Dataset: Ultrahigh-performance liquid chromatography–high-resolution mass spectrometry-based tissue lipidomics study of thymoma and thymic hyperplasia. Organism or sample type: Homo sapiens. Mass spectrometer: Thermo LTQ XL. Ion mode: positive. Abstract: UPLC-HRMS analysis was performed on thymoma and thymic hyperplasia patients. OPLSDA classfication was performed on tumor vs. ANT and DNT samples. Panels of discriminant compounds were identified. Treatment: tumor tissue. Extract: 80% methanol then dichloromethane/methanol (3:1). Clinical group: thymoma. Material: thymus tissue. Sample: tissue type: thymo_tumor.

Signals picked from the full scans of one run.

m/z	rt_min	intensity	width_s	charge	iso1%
812.669	10.27	7.0e4	21	1	65
813.557	10.27	4.0e4	16	-	-
196.816	10.27	3.4e4	9	-	-
813.548	10.27	3.1e4	15	-	-
745.588	10.27	2.9e4	15	-	-
785.652	10.27	1.9e4	14	1	56
604.503	10.27	1.8e4	4	-	-
915.663	10.27	1.7e4	14	-	-
848.648	10.27	1.6e4	21	-	-
812.270	10.27	1.6e4	14	-	-
812.949	10.27	1.6e4	15	3	76
812.907	10.27	1.5e4	14	2	58
812.385	10.27	1.4e4	13	2	121
812.334	10.27	1.3e4	17	2	154
745.619	10.28	1.1e5	14	-	-
813.686	10.28	4.2e4	17	-	-
812.764	10.28	3.0e4	12	-	-
745.581	10.28	2.5e4	14	-	-
812.805	10.28	2.4e4	12	1	54
813.712	10.28	2.4e4	18	-	-
812.360	10.28	1.9e4	15	-	-
198.703	10.28	1.8e4	13	-	-
794.803	10.28	1.4e4	23	-	-
908.617	10.28	1.2e4	16	-	-
812.504	10.30	4.1e4	5	-	-
812.739	10.30	3.9e4	10	1	53
744.525	10.30	3.5e4	10	1	49
777.608	10.30	2.4e4	21	1	19
812.788	10.30	1.8e4	19	2	66
603.497	10.30	1.6e4	12	-	-
774.567	10.30	1.4e4	17	-	-
795.592	10.30	1.3e4	11	-	-
813.480	10.30	1.2e4	7	-	-
850.628	10.30	1.2e4	18	-	-
603.488	10.30	1.2e4	10	-	-
744.589	10.31	3.5e4	7	-	-
790.589	10.31	2.5e4	16	-	-
198.706	10.31	1.8e4	10	-	-
774.629	10.31	1.4e4	15	-	-
791.529	10.31	1.1e4	17	-	-
877.545	10.33	1.2e4	26	-	-
812.567	10.35	5.7e4	5	1	42
812.691	10.35	4.2e4	6	-	-
782.567	10.35	2.9e4	23	1	55
196.811	10.35	1.9e4	6	-	-
802.619	10.35	1.8e4	18	-	-
604.516	10.35	1.3e4	24	-	-
798.652	10.38	2.2e4	24	1	36
196.816	10.39	2.3e4	7	-	-
603.509	10.41	2.0e4	9	-	-
746.541	10.41	1.5e4	6	-	-
818.577	10.41	1.3e4	24	-	-
605.524	10.41	1.3e4	18	-	-
774.639	10.41	1.2e4	17	-	-
824.613	10.42	1.2e5	14	1	62
797.650	10.42	5.0e4	15	-	-
720.502	10.44	1.1e4	15	-	-
720.624	10.45	3.8e4	17	1	42
720.630	10.45	3.7e4	8	1	43
720.550	10.45	2.0e4	17	1	50
771.634	10.45	1.9e4	19	-	-
746.528	10.47	2.4e4	15	-	-
784.618	10.47	2.0e4	14	-	-
196.819	10.47	1.9e4	7	-	-
742.571	10.47	1.9e4	18	1	48
762.598	10.48	3.3e4	20	1	48
746.516	10.48	1.8e4	16	-	-
180.150	10.48	1.3e4	17	-	-
747.576	10.50	4.3e4	13	-	-
816.571	10.51	8.8e4	41	1	45
720.644	10.53	2.1e4	12	1	44
720.530	10.53	1.9e4	9	1	46
196.822	10.53	1.8e4	5	-	-
186.653	10.53	1.7e4	21	-	-
802.632	10.53	1.5e4	19	-	-
750.614	10.53	1.5e4	19	-	-
829.675	10.53	1.5e4	18	1	57
785.622	10.53	1.4e4	11	-	-
768.585	10.55	4.7e4	18	1	42
747.564	10.55	2.1e4	9	1	23
720.656	10.55	1.9e4	15	1	29
812.659	10.55	1.7e4	5	-	-
746.655	10.56	3.7e4	18	1	41
720.633	10.56	1.5e4	8	1	60
746.493	10.56	1.3e4	16	-	-
746.478	10.56	1.2e4	10	3	67
746.666	10.58	3.1e4	10	1	50
746.509	10.58	1.8e4	14	1	43
746.708	10.58	1.8e4	17	1	34
746.740	10.58	1.4e4	11	-	-
746.637	10.59	6.4e4	21	1	48
796.594	10.59	1.7e4	5	-	-
746.502	10.59	1.4e4	22	1	55
746.683	10.61	2.5e4	15	-	-
196.823	10.61	1.8e4	13	-	-
812.537	10.61	1.6e4	23	1	45
746.696	10.61	1.5e4	21	1	60
746.485	10.61	1.2e4	16	1	50
778.572	10.62	6.2e4	17	1	39
747.663	10.62	1.8e4	13	-	-
634.539	10.64	1.1e5	15	1	35
746.716	10.64	1.4e4	11	-	-
746.551	10.65	3.2e4	11	-	-
662.570	10.65	2.7e4	14	1	40
747.577	10.65	2.6e4	5	-	-
796.663	10.65	2.0e4	17	-	-
720.560	10.65	2.0e4	6	-	-
196.820	10.65	1.5e4	5	-	-
804.571	10.65	1.4e4	33	1	42
796.569	10.65	1.3e4	10	-	-
796.551	10.67	1.1e4	15	-	-
824.638	10.70	4.7e4	20	-	-
746.540	10.70	1.4e4	10	-	-
780.588	10.72	3.3e4	14	1	42
196.825	10.72	1.3e4	5	-	-
660.554	10.75	9.7e4	15	1	34
810.597	10.75	6.8e4	20	1	46
688.585	10.75	3.6e4	15	1	43
796.655	10.75	2.3e4	9	1	57
797.596	10.75	1.5e4	7	-	-
480.306	10.75	1.3e4	11	1	29
818.598	10.75	1.2e4	18	1	53
502.291	10.76	8.3e4	11	1	19
584.523	10.76	2.1e4	18	-	-
635.617	10.76	1.7e4	37	1	43
196.820	10.76	1.4e4	8	-	-
747.578	10.78	1.2e4	8	-	-
686.569	10.83	1.8e4	23	-	-
612.554	10.83	1.4e4	14	1	46
524.538	10.84	3.1e4	11	1	33
775.627	10.84	1.9e4	27	-	-
820.581	10.84	1.5e4	16	1	48
811.664	10.84	1.1e4	17	-	-
888.642	10.88	1.8e4	16	1	54
144.101	10.88	1.6e4	17	-	-
196.818	10.88	1.4e4	8	-	-
890.659	10.91	3.6e4	20	1	46
770.605	10.91	3.1e4	13	-	-
827.660	10.91	2.1e4	18	-	-
801.617	10.92	9.7e4	18	-	-
796.584	10.94	7.0e4	14	1	44
384.346	10.94	3.8e4	58	-	-
826.629	10.94	3.1e4	27	1	49
771.609	10.96	1.4e4	13	-	-
828.663	10.96	1.2e4	20	1	29
802.619	10.97	2.2e4	21	1	23
771.599	10.97	1.7e4	20	-	-
196.819	10.97	1.4e4	7	-	-
629.511	10.97	1.1e4	23	-	-
886.534	10.99	1.2e4	15	1	42
770.523	11.00	1.5e4	12	1	47
841.638	11.02	5.8e4	16	-	-
838.607	11.02	2.9e4	16	-	-
792.549	11.02	2.9e4	14	1	51
838.663	11.02	2.2e4	16	1	57
838.581	11.02	1.1e4	7	-	-
864.645	11.04	1.2e5	18	-	-
770.593	11.04	4.9e4	7	-	-
770.537	11.04	3.1e4	7	1	51
866.650	11.04	1.5e4	21	1	30
702.541	11.05	6.3e4	15	1	43
778.571	11.05	5.4e4	19	-	-
860.610	11.05	1.4e4	16	1	61
629.529	11.05	1.2e4	10	1	59
595.612	11.07	2.7e4	13	-	-
196.813	11.07	1.3e4	8	-	-
842.640	11.07	1.2e4	15	-	-
800.636	11.08	2.0e4	21	1	62
838.552	11.08	1.1e4	14	-	-
713.639	11.10	1.8e4	17	-	-
623.617	11.12	1.7e4	14	-	-
578.559	11.12	1.5e4	14	1	35
196.815	11.12	1.4e4	15	-	-
799.638	11.13	7.1e4	18	-	-
733.555	11.13	2.5e4	18	-	-
669.585	11.13	1.5e4	22	-	-
758.567	11.15	2.0e4	36	1	37
782.566	11.18	3.6e4	16	1	45
732.552	11.20	7.5e4	16	-	-
668.582	11.20	3.6e4	23	-	-
631.467	11.20	2.4e4	16	1	32
429.404	11.21	5.7e4	30	-	-
358.367	11.23	2.1e4	40	-	-
708.509	11.25	1.3e4	35	1	47
302.305	11.25	1.1e4	34	-	-
121.122	11.28	1.3e5	8	-	-
615.494	11.28	4.8e4	16	1	30
104.106	11.28	1.8e4	22	-	-
100.111	11.28	1.5e4	28	-	-
111.091	11.28	1.5e4	25	-	-
174.160	11.31	8.0e4	36	1	5
430.407	11.31	1.2e4	29	-	-
196.819	11.31	1.2e4	13	-	-
436.341	11.33	3.7e4	28	-	-
130.158	11.33	2.1e4	32	-	-
116.143	11.35	3.5e4	46	-	-
145.169	11.37	7.2e4	37	1	5
874.666	11.37	6.8e4	15	1	43
274.274	11.37	3.3e4	32	-	-
330.336	11.37	2.2e4	42	-	-
